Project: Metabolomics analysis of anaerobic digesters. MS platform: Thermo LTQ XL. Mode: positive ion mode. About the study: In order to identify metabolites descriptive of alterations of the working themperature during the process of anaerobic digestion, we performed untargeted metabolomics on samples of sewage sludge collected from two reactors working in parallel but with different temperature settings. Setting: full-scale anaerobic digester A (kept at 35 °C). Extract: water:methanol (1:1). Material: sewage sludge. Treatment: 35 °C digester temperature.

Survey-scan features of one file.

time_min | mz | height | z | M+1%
13.57 | 200.028 | 2.1e4 | - | -
13.57 | 200.004 | 1.1e4 | - | -
13.58 | 157.974 | 4.5e4 | - | -
13.58 | 291.963 | 1.1e4 | - | -
13.58 | 181.981 | 8.9e3 | - | -
13.60 | 168.122 | 1.9e4 | - | -
13.60 | 89.079 | 9.1e3 | - | -
13.61 | 183.047 | 4.6e4 | - | -
13.61 | 176.996 | 1.7e4 | - | -
13.63 | 262.041 | 1.1e4 | - | -
13.64 | 164.123 | 2.2e4 | - | -
13.64 | 236.944 | 9.3e3 | - | -
13.66 | 164.079 | 2.7e4 | - | -
13.66 | 164.140 | 2.7e4 | - | -
13.66 | 650.161 | 1.0e4 | - | -
13.66 | 317.989 | 8.6e3 | - | -
13.67 | 256.950 | 8.5e3 | - | -
13.68 | 81.988 | 3.6e4 | - | -
13.68 | 164.126 | 1.6e4 | - | -
13.70 | 199.001 | 1.9e5 | - | -
13.70 | 104.107 | 1.7e4 | - | -
13.70 | 202.994 | 1.1e4 | - | -
13.70 | 315.964 | 1.0e4 | - | -
13.70 | 306.264 | 9.2e3 | - | -
13.71 | 98.975 | 2.4e4 | - | -
13.71 | 310.093 | 2.4e4 | - | -
13.73 | 269.101 | 9.0e3 | - | -
13.74 | 164.140 | 2.4e4 | - | -
13.74 | 99.091 | 2.4e4 | - | -
13.74 | 316.001 | 1.7e4 | - | -
13.74 | 193.142 | 1.1e4 | - | -
13.76 | 158.996 | 2.4e5 | - | -
13.76 | 81.988 | 3.1e4 | - | -
13.76 | 192.544 | 1.4e4 | - | -
13.77 | 193.143 | 1.2e4 | - | -
13.77 | 672.424 | 9.4e3 | - | -
13.79 | 175.001 | 3.9e4 | - | -
13.79 | 196.918 | 2.8e4 | - | -
13.79 | 158.984 | 2.3e4 | - | -
13.79 | 202.019 | 1.5e4 | - | -
13.79 | 217.050 | 1.4e4 | - | -
13.79 | 286.098 | 1.2e4 | - | -
13.79 | 609.176 | 1.2e4 | - | -
13.79 | 81.520 | 1.1e4 | - | -
13.79 | 243.287 | 1.0e4 | - | -
13.82 | 146.095 | 1.3e4 | - | -
13.82 | 200.042 | 1.1e4 | - | -
13.82 | 149.117 | 8.5e3 | - | -
13.83 | 101.071 | 1.9e4 | - | -
13.83 | 198.950 | 1.7e4 | - | -
13.83 | 200.004 | 1.2e4 | - | -
13.85 | 164.080 | 2.3e4 | - | -
13.86 | 88.075 | 2.3e5 | - | -
13.86 | 164.106 | 1.4e5 | - | -
13.86 | 158.985 | 1.8e4 | - | -
13.86 | 141.113 | 1.1e4 | - | -
13.86 | 317.989 | 9.4e3 | - | -
13.88 | 326.067 | 2.9e4 | - | -
13.89 | 96.921 | 1.4e4 | - | -
13.89 | 158.987 | 1.2e4 | - | -
13.89 | 130.058 | 9.2e3 | - | -
13.89 | 159.999 | 8.7e3 | - | -
13.91 | 164.140 | 2.3e4 | - | -
13.91 | 98.975 | 2.1e4 | - | -
13.91 | 164.091 | 1.4e4 | - | -
13.91 | 377.007 | 1.1e4 | - | -
13.92 | 357.989 | 9.9e3 | - | -
13.92 | 196.905 | 8.3e3 | - | -
13.94 | 246.206 | 2.1e4 | - | -
13.95 | 82.026 | 1.4e4 | - | -
13.95 | 324.061 | 1.4e4 | - | -
13.95 | 286.129 | 1.2e4 | - | -
13.95 | 196.003 | 1.0e4 | - | -
13.97 | 123.091 | 2.4e5 | - | -
13.97 | 64.016 | 1.5e4 | - | -
13.97 | 200.004 | 1.2e4 | - | -
13.97 | 298.994 | 1.0e4 | - | -
13.97 | 320.523 | 9.0e3 | - | -
13.98 | 286.125 | 1.4e4 | - | -
14.00 | 325.072 | 3.1e4 | - | -
14.00 | 105.042 | 2.5e4 | - | -
14.00 | 294.929 | 1.4e4 | - | -
14.00 | 61.047 | 1.1e4 | - | -
14.01 | 289.113 | 1.5e4 | - | -
14.01 | 77.004 | 9.6e3 | - | -
14.01 | 305.157 | 9.5e3 | - | -
14.03 | 288.117 | 2.2e4 | - | -
14.03 | 104.107 | 1.1e4 | - | -
14.04 | 326.067 | 2.9e4 | - | -
14.04 | 324.061 | 1.2e4 | - | -
14.05 | 158.996 | 2.3e5 | - | -
14.05 | 183.548 | 1.3e4 | - | -
14.05 | 124.095 | 1.0e4 | - | -
14.05 | 138.938 | 9.5e3 | - | -
14.07 | 99.091 | 2.8e4 | - | -
14.07 | 81.987 | 2.5e4 | - | -
14.07 | 98.975 | 2.5e4 | - | -
14.07 | 101.071 | 1.8e4 | - | -
14.08 | 164.106 | 1.3e5 | - | -
14.08 | 325.073 | 4.7e4 | - | -
14.08 | 165.107 | 3.0e4 | - | -
14.08 | 114.091 | 1.9e4 | - | -
14.08 | 118.086 | 1.8e4 | - | -
14.08 | 211.505 | 1.8e4 | - | -
14.08 | 286.102 | 1.5e4 | - | -
14.08 | 131.117 | 9.7e3 | - | -
14.08 | 217.104 | 8.8e3 | - | -
14.08 | 255.989 | 8.6e3 | - | -
14.10 | 199.180 | 1.5e4 | - | -
14.10 | 141.113 | 1.4e4 | - | -
14.10 | 96.921 | 1.2e4 | - | -
14.10 | 100.112 | 1.1e4 | - | -
14.10 | 286.128 | 1.0e4 | - | -
14.10 | 267.172 | 9.8e3 | - | -
14.11 | 268.098 | 3.7e4 | - | -
14.11 | 164.049 | 2.8e4 | - | -
14.11 | 236.945 | 1.4e4 | - | -
14.11 | 149.117 | 1.1e4 | - | -
14.11 | 317.989 | 1.1e4 | - | -
14.11 | 177.007 | 9.0e3 | - | -
14.13 | 146.095 | 1.6e4 | - | -
14.14 | 164.103 | 4.2e4 | - | -
14.14 | 164.171 | 2.6e4 | - | -
14.14 | 200.030 | 8.3e3 | - | -
14.16 | 143.994 | 9.5e3 | - | -
14.16 | 157.963 | 8.2e3 | - | -
14.17 | 104.992 | 6.7e4 | - | -
14.19 | 181.028 | 3.7e5 | - | -
14.19 | 286.106 | 2.9e4 | - | -
14.19 | 118.086 | 1.3e4 | - | -
14.20 | 195.122 | 1.1e4 | - | -
14.22 | 286.107 | 2.7e4 | - | -
14.22 | 175.118 | 1.8e4 | - | -
14.22 | 64.016 | 1.3e4 | - | -
14.23 | 164.107 | 1.4e5 | - | -
14.25 | 326.068 | 2.7e4 | - | -
14.25 | 325.072 | 2.6e4 | - | -
14.25 | 164.122 | 1.9e4 | - | -
14.25 | 164.124 | 1.9e4 | - | -
14.25 | 324.061 | 1.2e4 | - | -
14.25 | 158.153 | 9.9e3 | - | -
14.26 | 59.059 | 3.5e4 | - | -
14.26 | 200.019 | 3.4e4 | - | -
14.26 | 150.094 | 2.4e4 | - | -
14.26 | 114.091 | 2.1e4 | - | -
14.26 | 168.122 | 1.4e4 | - | -
14.26 | 89.079 | 9.4e3 | - | -
14.26 | 83.060 | 9.1e3 | - | -
14.28 | 60.063 | 2.2e4 | - | -
14.28 | 164.128 | 1.4e4 | - | -
14.28 | 139.991 | 1.0e4 | - | -
14.29 | 164.094 | 1.2e4 | - | -
14.29 | 89.071 | 1.0e4 | - | -
14.31 | 158.996 | 2.3e5 | - | -
14.31 | 165.050 | 1.8e5 | 1 | 9
14.31 | 142.034 | 4.2e4 | - | -
14.31 | 325.073 | 3.3e4 | - | -
14.31 | 322.990 | 2.6e4 | - | -
14.31 | 124.024 | 2.2e4 | - | -
14.31 | 206.027 | 1.5e4 | - | -
14.31 | 284.011 | 1.0e4 | - | -
14.32 | 183.061 | 2.1e5 | 1 | 10
14.32 | 202.056 | 8.1e4 | 1 | 11
14.32 | 301.008 | 4.9e4 | - | -
14.32 | 201.072 | 4.3e4 | - | -
14.32 | 185.046 | 3.5e4 | - | -
14.32 | 300.024 | 2.1e4 | - | -
14.32 | 143.018 | 1.4e4 | - | -
14.32 | 240.986 | 1.4e4 | - | -
14.34 | 282.013 | 5.6e4 | - | -
14.34 | 309.099 | 2.9e4 | - | -
14.34 | 98.975 | 2.2e4 | - | -
14.34 | 203.040 | 2.1e4 | - | -
14.34 | 164.125 | 1.3e4 | - | -
14.34 | 193.144 | 1.2e4 | - | -
14.35 | 166.106 | 3.1e5 | - | -
14.35 | 158.996 | 2.4e5 | - | -
14.35 | 124.024 | 2.8e4 | - | -
14.35 | 165.000 | 1.9e4 | - | -
14.35 | 294.895 | 1.8e4 | - | -
14.35 | 368.104 | 1.3e4 | - | -
14.35 | 225.072 | 1.3e4 | - | -
14.35 | 225.021 | 9.4e3 | - | -
14.36 | 88.075 | 2.7e5 | - | -
14.36 | 164.112 | 1.7e5 | - | -
14.36 | 164.107 | 1.5e5 | - | -
14.36 | 286.120 | 4.2e4 | - | -
14.36 | 200.026 | 3.7e4 | - | -
14.36 | 286.107 | 3.6e4 | - | -
14.36 | 59.061 | 2.7e4 | - | -
14.36 | 256.952 | 1.6e4 | - | -
14.36 | 391.284 | 1.5e4 | - | -
14.36 | 289.113 | 1.4e4 | - | -
14.36 | 338.963 | 1.2e4 | - | -
14.36 | 184.064 | 1.2e4 | - | -
14.36 | 266.036 | 1.2e4 | - | -
14.38 | 146.093 | 4.3e4 | - | -
14.38 | 81.988 | 3.1e4 | - | -
14.38 | 576.768 | 1.3e4 | - | -
14.38 | 149.117 | 1.1e4 | - | -
14.38 | 705.445 | 9.6e3 | - | -
14.38 | 267.171 | 8.5e3 | - | -
14.39 | 164.140 | 1.9e4 | - | -
14.39 | 402.047 | 1.0e4 | - | -
14.42 | 114.091 | 2.4e4 | - | -
14.44 | 164.122 | 1.8e4 | - | -
14.44 | 298.994 | 1.1e4 | - | -
14.44 | 141.113 | 1.0e4 | - | -
14.45 | 288.117 | 1.8e4 | - | -
14.47 | 164.106 | 1.3e5 | - | -
14.47 | 286.121 | 3.6e4 | - | -
14.47 | 59.059 | 2.6e4 | - | -
14.47 | 196.003 | 1.4e4 | - | -
14.47 | 104.107 | 1.4e4 | - | -
14.47 | 239.106 | 1.1e4 | - | -
14.48 | 164.106 | 1.5e5 | - | -
14.48 | 286.122 | 1.5e4 | - | -
14.48 | 200.031 | 1.4e4 | - | -
14.48 | 306.263 | 1.2e4 | - | -
14.53 | 146.094 | 4.7e4 | - | -
14.53 | 105.042 | 2.4e4 | - | -
14.53 | 100.112 | 9.1e3 | - | -
14.53 | 162.989 | 9.0e3 | - | -
14.54 | 196.901 | 1.3e4 | - | -
14.54 | 149.117 | 1.1e4 | - | -
14.56 | 204.015 | 6.1e4 | - | -
14.56 | 256.952 | 1.9e4 | - | -
14.56 | 101.071 | 1.8e4 | - | -
14.56 | 102.034 | 1.4e4 | - | -
14.56 | 163.132 | 1.2e4 | - | -
14.56 | 201.020 | 1.0e4 | - | -
14.57 | 260.044 | 1.6e5 | - | -
14.57 | 384.082 | 5.4e4 | - | -
14.57 | 316.960 | 3.3e4 | - | -
14.57 | 268.103 | 3.1e4 | - | -
14.57 | 309.099 | 2.6e4 | - | -
14.57 | 358.012 | 2.6e4 | - | -
14.57 | 158.986 | 2.6e4 | - | -
14.57 | 77.071 | 2.3e4 | - | -
14.57 | 240.015 | 2.3e4 | - | -
14.57 | 307.488 | 2.1e4 | - | -
14.57 | 256.950 | 2.1e4 | - | -
14.57 | 253.939 | 2.0e4 | - | -
14.57 | 255.989 | 2.0e4 | - | -
14.57 | 198.950 | 1.8e4 | - | -
14.57 | 193.143 | 1.7e4 | - | -
14.57 | 463.302 | 1.4e4 | - | -
14.57 | 237.979 | 1.3e4 | - | -
14.57 | 139.987 | 1.3e4 | - | -
14.57 | 77.004 | 1.3e4 | - | -
14.57 | 194.727 | 1.3e4 | - | -
14.57 | 139.991 | 9.7e3 | - | -
14.59 | 305.087 | 2.5e4 | - | -
14.59 | 159.999 | 1.6e4 | - | -
14.59 | 185.021 | 1.4e4 | - | -
14.59 | 294.929 | 1.2e4 | - | -
14.59 | 223.010 | 1.1e4 | - | -
14.59 | 353.907 | 8.3e3 | - | -
14.60 | 324.061 | 1.5e4 | - | -
14.62 | 183.047 | 6.1e4 | - | -
14.62 | 99.091 | 3.0e4 | - | -
14.62 | 262.042 | 2.3e4 | - | -
14.62 | 572.942 | 1.2e4 | - | -
14.63 | 200.027 | 5.7e4 | - | -
14.63 | 98.975 | 5.2e4 | - | -
14.63 | 114.091 | 2.8e4 | - | -
14.63 | 90.526 | 2.6e4 | - | -
14.63 | 218.974 | 8.9e3 | - | -
14.65 | 297.991 | 3.0e5 | - | -
14.65 | 338.967 | 6.6e4 | - | -
14.65 | 316.001 | 5.7e4 | - | -
14.65 | 200.018 | 5.6e4 | - | -
14.65 | 241.049 | 4.4e4 | - | -
14.65 | 182.031 | 3.2e4 | - | -
14.65 | 218.996 | 2.7e4 | - | -
14.65 | 139.991 | 1.3e4 | - | -
14.65 | 60.057 | 9.1e3 | - | -
14.66 | 316.985 | 3.0e5 | - | -
14.66 | 208.557 | 1.3e4 | - | -
14.66 | 191.022 | 1.2e4 | - | -
14.66 | 211.504 | 8.7e3 | - | -
14.66 | 207.488 | 8.1e3 | - | -
14.67 | 101.071 | 2.4e4 | - | -
14.67 | 150.095 | 1.3e4 | - | -
14.67 | 159.015 | 1.2e4 | - | -
14.67 | 157.999 | 1.1e4 | - | -
14.67 | 86.518 | 1.0e4 | - | -
14.67 | 228.494 | 8.8e3 | - | -
14.67 | 479.276 | 8.3e3 | - | -
14.69 | 201.026 | 2.4e5 | 1 | 10
14.69 | 219.037 | 2.9e4 | - | -
14.69 | 124.087 | 2.8e4 | - | -
14.69 | 107.031 | 1.2e4 | - | -
14.69 | 386.483 | 9.4e3 | - | -
14.69 | 198.483 | 9.0e3 | - | -
14.70 | 199.039 | 3.4e5 | - | -
14.70 | 196.952 | 2.4e5 | - | -
14.70 | 414.953 | 5.4e4 | - | -
14.70 | 81.520 | 2.7e4 | - | -
14.70 | 325.072 | 2.3e4 | - | -
14.70 | 260.957 | 1.2e4 | - | -
14.72 | 256.964 | 2.3e5 | - | -
14.72 | 298.994 | 2.3e4 | - | -
14.72 | 202.019 | 2.2e4 | - | -
14.72 | 146.099 | 2.1e4 | - | -
14.72 | 164.140 | 1.9e4 | - | -
14.72 | 203.040 | 1.4e4 | - | -
14.72 | 201.019 | 9.7e3 | - | -
14.73 | 158.012 | 3.4e5 | - | -
14.73 | 98.975 | 4.9e4 | - | -
14.73 | 277.477 | 2.3e4 | - | -
14.73 | 474.974 | 1.9e4 | - | -
14.75 | 164.106 | 1.0e5 | - | -
14.75 | 241.528 | 4.7e4 | - | -
14.75 | 200.028 | 4.6e4 | - | -
14.75 | 256.946 | 1.7e4 | - | -
14.75 | 181.981 | 1.3e4 | - | -
14.75 | 286.129 | 1.0e4 | - | -
14.76 | 141.113 | 1.4e4 | - | -
14.76 | 199.982 | 9.2e3 | - | -
14.76 | 259.060 | 8.8e3 | - | -
14.78 | 220.021 | 3.4e4 | - | -
14.78 | 158.983 | 2.7e4 | - | -
14.78 | 200.031 | 2.1e4 | - | -
14.78 | 256.954 | 1.5e4 | - | -
14.78 | 157.997 | 1.0e4 | - | -
14.78 | 200.004 | 8.9e3 | - | -
14.79 | 217.049 | 4.1e4 | - | -
14.79 | 61.047 | 1.2e4 | - | -
14.79 | 200.105 | 1.2e4 | - | -
14.79 | 196.904 | 1.1e4 | - | -
14.79 | 130.058 | 9.1e3 | - | -
14.81 | 354.941 | 5.0e4 | - | -
14.81 | 325.073 | 2.9e4 | - | -
14.81 | 197.955 | 1.2e4 | - | -
14.81 | 199.180 | 1.1e4 | - | -
14.84 | 201.020 | 1.2e4 | - | -
14.85 | 200.028 | 3.4e4 | - | -
14.85 | 377.006 | 3.1e4 | - | -
14.85 | 301.984 | 1.3e4 | - | -
14.85 | 164.133 | 8.8e3 | - | -
14.87 | 309.099 | 2.2e4 | - | -
14.87 | 177.007 | 1.7e4 | - | -
14.87 | 102.033 | 1.6e4 | - | -
14.87 | 158.153 | 1.3e4 | - | -
14.87 | 200.033 | 1.0e4 | - | -
14.87 | 199.941 | 9.4e3 | - | -
14.87 | 80.993 | 8.7e3 | - | -
14.88 | 192.052 | 1.9e4 | - | -
14.88 | 170.128 | 1.5e4 | - | -
14.90 | 158.012 | 3.0e5 | - | -
14.90 | 139.989 | 1.3e4 | - | -
14.90 | 290.500 | 1.0e4 | - | -
14.91 | 123.091 | 2.6e5 | - | -
14.91 | 317.989 | 2.5e4 | - | -
14.91 | 130.491 | 2.0e4 | - | -
14.91 | 147.112 | 1.8e4 | - | -
14.91 | 320.978 | 1.5e4 | - | -
14.91 | 185.046 | 9.9e3 | - | -
14.93 | 286.107 | 2.7e4 | - | -
14.93 | 168.122 | 1.2e4 | - | -
14.93 | 219.021 | 9.7e3 | - | -
14.93 | 232.018 | 9.1e3 | - | -
14.94 | 256.950 | 1.9e4 | - | -
14.96 | 192.544 | 2.1e4 | - | -
14.96 | 315.963 | 9.5e3 | - | -
14.97 | 268.097 | 3.9e4 | - | -
14.97 | 200.019 | 3.0e4 | - | -
14.97 | 101.071 | 2.2e4 | - | -
14.97 | 223.010 | 1.4e4 | - | -
14.97 | 191.022 | 1.2e4 | - | -
14.97 | 183.548 | 1.1e4 | - | -
14.98 | 211.505 | 2.1e4 | - | -
14.98 | 256.945 | 1.3e4 | - | -
15.00 | 164.104 | 5.0e4 | - | -
15.00 | 309.095 | 9.8e3 | - | -
15.00 | 222.152 | 8.9e3 | - | -
15.01 | 88.075 | 2.6e5 | - | -
15.01 | 278.955 | 3.2e4 | - | -
15.01 | 114.091 | 2.9e4 | - | -
15.01 | 325.073 | 2.8e4 | - | -
15.01 | 594.177 | 1.9e4 | - | -
15.01 | 77.071 | 1.8e4 | - | -
15.01 | 288.117 | 1.7e4 | - | -
15.01 | 271.539 | 1.2e4 | - | -
15.03 | 180.978 | 1.6e5 | - | -
15.03 | 354.907 | 5.5e4 | - | -
15.03 | 98.975 | 3.6e4 | - | -
15.03 | 200.028 | 3.3e4 | - | -
15.03 | 164.118 | 2.3e4 | - | -
15.03 | 237.979 | 1.4e4 | - | -
15.03 | 118.086 | 1.1e4 | - | -
15.04 | 262.981 | 2.2e4 | - | -
15.04 | 303.068 | 1.6e4 | - | -
15.04 | 296.966 | 1.5e4 | - | -
15.04 | 247.454 | 1.5e4 | - | -
15.04 | 257.968 | 1.4e4 | - | -
15.04 | 222.026 | 1.3e4 | - | -
15.04 | 104.107 | 1.3e4 | - | -
15.04 | 239.106 | 1.2e4 | - | -
